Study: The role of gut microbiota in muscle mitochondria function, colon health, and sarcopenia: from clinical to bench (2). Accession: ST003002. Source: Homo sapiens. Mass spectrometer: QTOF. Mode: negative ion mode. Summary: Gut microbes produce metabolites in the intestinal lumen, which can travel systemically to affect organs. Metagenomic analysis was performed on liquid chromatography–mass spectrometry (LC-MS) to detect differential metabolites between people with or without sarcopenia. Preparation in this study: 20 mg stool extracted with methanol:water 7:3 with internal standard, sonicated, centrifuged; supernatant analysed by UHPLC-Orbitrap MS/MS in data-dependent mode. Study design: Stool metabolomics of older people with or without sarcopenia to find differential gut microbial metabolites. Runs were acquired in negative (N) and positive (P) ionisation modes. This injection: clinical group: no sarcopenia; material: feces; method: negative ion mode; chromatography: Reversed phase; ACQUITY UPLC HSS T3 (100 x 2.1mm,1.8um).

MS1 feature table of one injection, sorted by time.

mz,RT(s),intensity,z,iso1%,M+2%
499.917,326,2.9e2,-,-,-
217.850,326,4.5e2,-,-,-
245.895,327,3.2e2,-,-,-
201.889,327,3.1e2,-,-,-
119.037,327,2.5e2,-,-,-
173.013,328,3.9e2,-,-,-
515.267,328,7.8e2,-,-,-
296.114,328,6.6e2,-,-,-
430.224,328,4.3e2,-,-,-
225.113,329,1.4e3,-,-,-
379.212,329,6.1e2,-,-,-
181.123,329,4.3e2,-,-,-
594.334,329,2.3e2,-,-,-
224.827,330,4.4e2,-,-,-
170.885,330,4.0e2,-,-,-
259.155,330,4.0e2,-,-,-
285.112,330,3.5e2,-,-,-
607.312,330,8.5e2,-,-,-
407.173,330,4.6e2,-,-,-
319.165,331,1.2e3,-,-,-
609.362,331,5.9e2,-,-,-
384.176,331,1.3e3,-,-,-
357.158,331,1.2e3,-,-,-
368.182,331,9.5e2,1,27,-
400.171,331,6.7e2,-,-,-
413.166,331,5.6e2,-,-,-
345.228,331,4.7e2,-,-,-
275.177,331,4.4e2,-,-,-
407.279,331,3.4e2,-,-,-
466.027,331,3.3e2,-,-,-
359.154,332,5.4e2,-,-,-
261.169,332,3.0e2,-,-,-
317.147,332,2.8e2,-,-,-
313.109,332,4.5e2,-,-,-
268.954,332,3.1e2,-,-,-
95.952,332,3.0e2,-,-,-
405.263,333,1.0e3,-,-,-
441.240,333,5.4e2,-,-,-
395.198,333,4.9e2,-,-,-
536.212,333,1.2e3,-,-,-
611.341,333,8.3e2,1,32,-
456.270,333,6.9e2,-,-,-
429.251,333,6.3e2,-,-,-
509.192,333,5.6e2,-,-,-
609.326,333,4.7e2,-,-,-
674.340,333,3.5e2,-,-,-
393.275,333,3.4e2,-,-,-
315.128,333,3.2e2,-,-,-
307.165,334,3.8e2,-,-,-
549.377,334,3.4e2,-,-,-
647.319,334,3.2e2,-,-,-
166.866,334,3.9e2,-,-,-
177.845,334,3.8e2,-,-,-
276.159,335,6.3e2,-,-,-
369.173,335,6.3e2,-,-,-
411.238,336,2.7e2,-,-,-
335.196,336,5.0e2,-,-,-
197.118,336,4.5e2,-,-,-
429.194,337,7.7e2,-,-,-
243.160,337,3.7e2,-,-,-
201.802,337,9.5e2,-,-,-
241.144,337,4.0e2,-,-,-
673.343,337,3.7e2,-,-,-
193.815,338,4.9e2,-,-,-
443.209,338,3.9e2,-,-,-
371.186,338,2.9e2,-,-,-
127.113,338,9.1e2,-,-,-
551.393,338,6.0e2,-,-,-
367.210,338,2.8e2,-,-,-
528.343,339,1.1e3,1,45,-
405.940,339,7.1e2,-,-,-
172.994,339,5.4e2,-,-,-
242.095,339,5.3e2,-,-,-
119.050,339,4.3e2,-,-,-
527.349,339,3.7e2,-,-,-
402.079,339,3.5e2,-,-,-
465.284,339,3.5e2,-,-,-
403.943,339,9.0e2,-,-,-
618.044,339,6.0e2,-,-,-
257.081,339,4.9e2,-,-,-
455.206,339,3.9e2,-,-,-
466.265,340,1.4e3,1,32,-
616.047,340,7.3e2,-,-,-
430.225,340,6.7e2,-,-,-
439.245,340,6.0e2,-,-,-
441.244,340,3.7e2,-,-,-
119.037,340,3.5e2,-,-,-
327.217,340,4.8e2,-,-,-
501.238,341,3.2e2,-,-,-
261.171,341,3.2e2,-,-,-
273.170,341,2.9e2,-,-,-
485.220,341,9.5e2,-,-,-
119.947,341,3.5e2,-,-,-
399.184,342,4.9e2,-,-,-
395.198,342,4.2e2,-,-,-
255.159,342,3.0e2,-,-,-
249.977,342,2.3e2,-,-,-
211.947,342,4.6e2,-,-,-
677.293,342,2.8e2,-,-,-
383.152,343,1.2e3,-,-,-
601.303,343,8.4e2,-,-,-
437.300,343,4.6e2,-,-,-
411.192,343,3.1e2,-,-,-
407.279,343,8.7e2,-,-,-
359.269,343,6.3e2,-,-,-
121.029,343,4.1e2,-,-,-
216.880,343,2.9e2,-,-,-
547.362,344,7.7e2,-,-,-
437.229,344,5.8e2,-,-,-
407.174,344,3.9e2,-,-,-
611.342,344,1.1e3,-,-,-
364.940,344,7.8e2,-,-,-
317.143,344,5.3e2,-,-,-
523.318,344,5.0e2,-,-,-
222.831,344,5.0e2,-,-,-
403.924,344,3.8e2,-,-,-
366.937,345,7.6e2,-,-,-
160.110,345,6.2e2,-,-,-
218.078,345,5.8e2,-,-,-
177.845,345,4.9e2,-,-,-
116.050,345,4.6e2,-,-,-
220.094,345,4.2e2,-,-,-
674.337,345,4.0e2,-,-,-
286.102,345,3.3e2,-,-,-
194.956,345,3.0e2,-,-,-
183.139,345,6.3e2,-,-,-
981.016,345,3.2e2,-,-,-
531.298,346,7.5e2,-,-,-
249.110,346,5.1e2,-,-,-
411.237,346,2.7e2,-,-,-
349.168,346,7.4e2,-,-,-
351.993,346,4.4e2,-,-,-
641.317,346,4.4e2,-,-,-
313.110,346,3.5e2,-,-,-
443.173,347,9.0e2,-,-,-
201.113,347,4.9e2,-,-,-
641.351,347,3.8e2,-,-,-
217.850,347,3.7e2,-,-,-
257.175,347,3.3e2,-,-,-
129.092,347,1.2e3,-,-,-
166.865,347,3.0e2,-,-,-
219.796,347,2.8e2,-,-,-
371.188,348,5.9e2,-,-,-
192.958,348,9.3e2,-,-,-
637.321,349,1.1e3,1,38,-
635.307,349,7.6e2,1,34,-
520.908,349,2.5e2,-,-,-
983.990,350,4.6e2,-,-,-
517.316,350,3.3e2,-,-,-
319.094,350,4.6e2,-,-,-
429.194,350,4.0e2,-,-,-
395.080,351,9.7e2,-,-,-
253.123,351,7.2e2,-,-,-
487.304,351,7.1e2,-,-,-
107.051,351,4.9e2,-,-,-
118.919,351,3.8e2,-,-,-
189.055,351,3.7e2,-,-,-
581.277,351,3.5e2,-,-,-
364.937,351,2.7e2,-,-,-
461.947,351,1.0e3,-,-,-
342.098,351,9.4e2,-,-,-
443.256,351,6.1e2,-,-,-
301.071,352,7.2e2,-,-,-
117.020,352,4.8e2,-,-,-
110.984,352,3.7e2,-,-,-
194.928,352,1.0e3,-,-,-
329.232,353,1.0e3,-,-,-
524.246,353,7.0e2,-,-,-
514.282,353,5.0e2,-,-,-
401.087,353,4.4e2,-,-,-
254.949,353,2.3e2,-,-,-
377.199,354,6.2e2,-,-,-
158.847,354,3.5e2,-,-,-
544.214,354,3.9e2,-,-,-
245.894,354,3.3e2,-,-,-
409.221,354,2.7e2,-,-,-
620.078,355,1.1e3,-,-,-
622.076,355,1.0e3,-,-,-
571.328,355,7.4e2,-,-,-
573.229,355,6.9e2,-,-,-
557.204,355,5.7e2,-,-,-
217.850,355,2.8e2,-,-,-
194.956,355,2.5e2,-,-,-
593.168,355,1.1e3,1,31,-
381.191,355,5.8e2,-,-,-
211.946,355,5.1e2,-,-,-
624.073,355,3.7e2,-,-,-
258.819,355,2.9e2,-,-,-
565.282,356,5.4e2,-,-,-
179.840,356,3.1e2,-,-,-
311.998,356,3.5e2,-,-,-
609.327,357,6.1e2,-,-,-
414.230,357,5.3e2,-,-,-
103.977,357,4.3e2,-,-,-
363.941,357,3.6e2,-,-,-
642.107,357,5.5e2,-,-,-
520.909,357,2.9e2,-,-,-
682.079,358,1.1e3,1,28,-
575.201,358,9.5e2,-,-,-
457.222,358,8.7e2,-,-,-
617.168,358,7.9e2,1,51,-
637.192,358,7.3e2,-,-,-
599.245,358,6.9e2,-,-,-
265.108,358,5.6e2,-,-,-
473.253,358,5.2e2,-,-,-
519.378,359,1.3e3,1,40,-
136.891,359,3.1e2,-,-,-
283.191,359,2.9e2,-,-,-
339.181,359,2.3e2,-,-,-
426.066,360,6.5e2,-,-,-
428.063,360,4.2e2,-,-,-
257.081,360,6.4e2,-,-,-
323.184,360,4.2e2,-,-,-
385.168,361,4.9e2,-,-,-
224.826,361,4.6e2,-,-,-
256.822,361,3.6e2,-,-,-
179.840,361,3.1e2,-,-,-
311.998,361,3.1e2,-,-,-
275.185,361,2.8e2,-,-,-
119.947,361,3.6e2,-,-,-
220.846,362,4.5e2,-,-,-
536.321,362,4.4e2,-,-,-
217.849,362,3.5e2,-,-,-
166.865,362,3.3e2,-,-,-
509.303,362,4.3e2,-,-,-
258.819,362,3.4e2,-,-,-
325.200,362,2.9e2,-,-,-
110.984,362,2.7e2,-,-,-
194.956,363,3.4e2,-,-,-
354.009,363,1.4e3,-,-,-
251.126,363,1.3e3,-,-,-
389.985,363,8.3e2,-,-,-
485.220,363,6.5e2,-,-,-
330.086,363,6.2e2,-,-,-
395.243,363,4.0e2,-,-,-
211.000,363,3.0e2,-,-,-
356.006,364,8.9e2,-,-,-
239.092,364,8.3e2,-,-,-
391.982,364,8.1e2,-,-,-
439.268,364,2.8e2,-,-,-
448.306,364,9.1e2,-,-,-
167.144,364,5.7e2,-,-,-
349.168,364,3.3e2,-,-,-
517.196,365,5.4e2,-,-,-
197.766,365,4.5e2,-,-,-
579.187,365,4.5e2,-,-,-
413.198,365,3.1e2,-,-,-
153.869,365,2.6e2,-,-,-
620.078,365,1.4e3,1,34,97
557.205,365,1.3e3,-,-,-
573.229,365,9.4e2,-,-,-
919.482,365,8.8e2,1,51,-
544.215,365,8.2e2,-,-,-
438.095,365,6.9e2,-,-,-
624.074,365,4.6e2,-,-,-
584.101,365,4.1e2,-,-,-
541.240,366,5.0e2,-,-,-
520.909,366,2.6e2,-,-,-
495.331,366,7.7e2,-,-,-
423.273,366,2.9e2,-,-,-
569.313,367,7.0e2,-,-,-
341.196,367,3.4e2,-,-,-
540.273,368,5.2e2,-,-,-
603.269,368,4.0e2,-,-,-
287.222,368,8.5e2,-,-,-
411.237,368,4.5e2,-,-,-
551.267,369,3.7e2,-,-,-
325.200,369,2.8e2,-,-,-
520.326,369,4.9e2,-,-,-
403.270,369,3.1e2,-,-,-
166.865,369,2.7e2,-,-,-
315.127,370,4.9e2,-,-,-
255.159,370,3.7e2,-,-,-
594.335,370,3.6e2,-,-,-
117.020,371,4.2e2,-,-,-
405.264,371,3.3e2,-,-,-
394.243,371,6.6e2,-,-,-
367.224,371,5.3e2,-,-,-
243.160,371,3.6e2,-,-,-
218.876,371,3.4e2,-,-,-
443.211,371,3.1e2,-,-,-
258.819,371,3.0e2,-,-,-
409.222,372,3.3e2,-,-,-
136.891,373,3.7e2,-,-,-
520.327,373,3.3e2,-,-,-
981.013,373,2.8e2,-,-,-
218.006,373,2.7e2,-,-,-
129.092,373,8.6e2,-,-,-
413.199,373,6.3e2,-,-,-
319.165,373,3.4e2,-,-,-
347.185,374,1.3e3,-,-,-
303.195,374,8.6e2,-,-,-
249.015,374,6.0e2,-,-,-
171.103,374,2.8e2,-,-,-
584.102,375,1.1e3,1,38,74
544.214,375,8.7e2,-,-,-
557.206,375,7.5e2,-,-,-
919.481,375,5.9e2,-,-,-
517.196,375,4.0e2,-,-,-
159.045,375,3.9e2,-,-,-
204.030,375,3.5e2,-,-,-
395.244,375,3.2e2,-,-,-
559.162,375,2.5e2,-,-,-
624.073,375,7.3e2,-,-,-
541.242,375,4.6e2,-,-,-
407.209,375,3.0e2,-,-,-
611.342,376,3.4e2,-,-,-
241.793,376,3.2e2,-,-,-
299.186,376,8.1e2,-,-,-
399.220,377,5.2e2,-,-,-
493.314,377,4.9e2,-,-,-
224.061,377,3.7e2,-,-,-
768.860,377,2.6e2,-,-,-
229.144,378,2.7e2,-,-,-
393.192,378,2.4e2,-,-,-
139.113,378,1.4e3,-,-,-
593.332,378,9.2e2,-,-,-
197.766,378,5.1e2,-,-,-
257.175,378,4.1e2,-,-,-
343.045,378,3.7e2,-,-,-
179.841,378,3.6e2,-,-,-
981.015,378,2.8e2,-,-,-
529.282,379,6.2e2,-,-,-
341.195,379,5.1e2,-,-,-
405.263,379,3.3e2,-,-,-
158.847,379,3.3e2,-,-,-
413.162,379,3.2e2,-,-,-
198.808,379,2.7e2,-,-,-
411.237,379,3.2e2,-,-,-
491.183,380,6.4e2,-,-,-
499.916,380,2.6e2,-,-,-
194.956,380,4.1e2,-,-,-
616.046,380,3.6e2,-,-,-
195.933,381,8.1e2,-,-,-
316.134,381,6.6e2,-,-,-
415.215,382,1.2e3,-,-,-
529.867,382,2.8e2,-,-,-
366.173,382,1.2e3,-,-,-
493.313,383,4.8e2,-,-,-
166.865,383,3.1e2,-,-,-
141.128,384,9.1e2,-,-,-
493.292,384,3.1e2,-,-,-
568.300,384,2.7e2,-,-,-
463.305,384,4.9e2,-,-,-
589.301,384,4.4e2,-,-,-
241.144,384,4.1e2,-,-,-
241.794,385,3.4e2,-,-,-
463.269,385,4.5e2,-,-,-
119.947,385,3.8e2,-,-,-
217.850,385,3.8e2,-,-,-
367.158,386,3.9e2,-,-,-
467.299,386,3.2e2,-,-,-
407.209,387,4.0e2,-,-,-
365.197,387,3.5e2,-,-,-
416.197,388,5.5e2,-,-,-
449.289,388,5.3e2,-,-,-
391.213,389,4.5e2,-,-,-
307.166,389,3.0e2,-,-,-
981.014,389,2.9e2,-,-,-
220.846,389,4.4e2,-,-,-
589.301,389,4.2e2,-,-,-
373.168,390,9.9e2,-,-,-
407.279,390,3.5e2,-,-,-
435.285,390,3.4e2,-,-,-
218.005,390,2.7e2,-,-,-
329.232,390,9.9e2,-,-,-
505.326,390,5.1e2,-,-,-
110.984,390,3.2e2,-,-,-
501.320,391,4.9e2,-,-,-
441.284,391,5.1e2,-,-,-
554.202,391,3.9e2,-,-,-
499.915,392,2.5e2,-,-,-
319.165,393,3.9e2,-,-,-
569.208,393,3.0e2,-,-,-
446.289,394,5.8e2,-,-,-
173.013,394,4.3e2,-,-,-
227.129,394,3.4e2,-,-,-
634.890,394,3.0e2,-,-,-
566.285,394,3.2e2,-,-,-
315.180,394,3.2e2,-,-,-
155.865,394,2.8e2,-,-,-
197.117,395,1.0e3,-,-,-
145.864,395,4.3e2,-,-,-
494.227,395,4.3e2,-,-,-
153.129,395,3.9e2,-,-,-
166.865,395,3.5e2,-,-,-
557.220,395,3.2e2,-,-,-
572.183,395,3.1e2,-,-,-
420.228,395,1.1e3,-,-,-
418.212,395,8.2e2,-,-,-
456.205,396,4.0e2,-,-,-
364.939,396,3.2e2,-,-,-
483.223,396,4.5e2,-,-,-
395.243,397,7.6e2,-,-,-
523.236,397,4.8e2,-,-,-
467.299,397,4.2e2,-,-,-
321.206,397,6.9e2,-,-,-
194.956,397,3.2e2,-,-,-
484.301,398,7.7e2,1,36,-
609.327,398,3.2e2,-,-,-
